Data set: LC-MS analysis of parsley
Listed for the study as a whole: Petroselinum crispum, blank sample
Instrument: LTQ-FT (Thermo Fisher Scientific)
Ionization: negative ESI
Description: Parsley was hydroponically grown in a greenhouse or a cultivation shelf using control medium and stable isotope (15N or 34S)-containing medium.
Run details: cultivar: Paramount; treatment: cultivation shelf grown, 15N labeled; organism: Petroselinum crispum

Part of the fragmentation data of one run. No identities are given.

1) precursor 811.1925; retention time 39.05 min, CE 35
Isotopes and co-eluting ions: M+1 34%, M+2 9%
605.3823 64
648.1517 5
663.5947 3
710.5365 4
739.5195 4
749.2941 7
767.0795 100
775.2523 4
780.0201 4
792.3978 4

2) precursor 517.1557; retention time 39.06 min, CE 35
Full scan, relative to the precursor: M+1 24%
172.9985 4
179.0737 3
193.1151 3
277.1395 3
337.1743 9
341.1890 20
355.2324 3
455.2623 7
457.1499 5
473.2394 100
499.2682 39

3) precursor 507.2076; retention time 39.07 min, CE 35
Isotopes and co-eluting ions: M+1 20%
345.2854 7
421.1612 6
447.2643 10
461.2465 100
463.1740 10
489.4090 20

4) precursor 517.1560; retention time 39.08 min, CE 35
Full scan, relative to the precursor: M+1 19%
179.1298 3
337.1743 12
341.1757 27
455.2402 6
457.3077 4
473.2421 100
499.2527 53

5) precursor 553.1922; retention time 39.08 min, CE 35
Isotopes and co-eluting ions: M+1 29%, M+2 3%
192.9822 17
327.2168 4
341.2121 23
357.1688 8
375.2286 17
389.1436 100
391.2715 15
509.3082 4

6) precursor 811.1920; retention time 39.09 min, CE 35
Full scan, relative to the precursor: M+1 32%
511.3962 3
563.3544 5
584.4071 3
604.7104 4
605.3460 100
662.2516 6
714.3032 4
766.3482 16
767.1656 98
780.5745 4
792.3685 8
793.2452 8
795.4135 5

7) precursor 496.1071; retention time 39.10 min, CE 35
160.9692 11
257.2427 9
275.1637 23
309.0603 31
333.3495 21
363.1935 9
375.2076 14
377.2179 11
378.3048 14
387.2097 15
403.0621 11
433.2954 100
435.1373 10
436.6596 9
449.3568 35
451.3549 28
477.2442 32
478.3057 24

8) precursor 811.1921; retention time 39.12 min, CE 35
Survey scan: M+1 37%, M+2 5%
341.2334 4
429.4014 3
595.3149 7
605.2569 100
635.4722 10
647.9213 10
680.2111 3
681.4667 4
689.4700 3
718.9349 4
727.2709 3
748.4589 3
765.3659 10
766.6907 36
767.3378 78
773.9141 3
793.5307 7

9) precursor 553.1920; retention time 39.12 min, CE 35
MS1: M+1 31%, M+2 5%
193.1101 15
341.2465 35
357.2758 7
371.1636 4
375.0826 30
389.1578 100
391.2378 9
433.2510 4
493.4204 4
507.0588 3
509.2722 8

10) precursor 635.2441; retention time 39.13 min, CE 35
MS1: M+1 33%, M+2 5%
216.0023 8
231.0482 17
403.2240 40
427.3721 4
455.1886 4
473.0927 13
513.4563 8
515.2596 29
545.3086 5
575.2461 5
589.1962 100
591.4781 8
617.2998 10

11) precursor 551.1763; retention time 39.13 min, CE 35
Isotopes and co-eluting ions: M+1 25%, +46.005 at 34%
175.0030 9
193.0820 10
235.0983 6
283.0891 5
297.1528 11
297.8793 5
315.1686 34
327.1505 14
341.1826 6
345.0662 15
359.3585 8
389.1473 100
431.2272 21
461.1506 12
491.1074 41
507.0906 6
532.3939 5
533.2664 11

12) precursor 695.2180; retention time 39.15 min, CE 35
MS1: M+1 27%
297.2244 6
309.1826 38
312.2698 7
324.1442 28
327.1632 90
337.1951 4
339.1830 100
357.2011 4
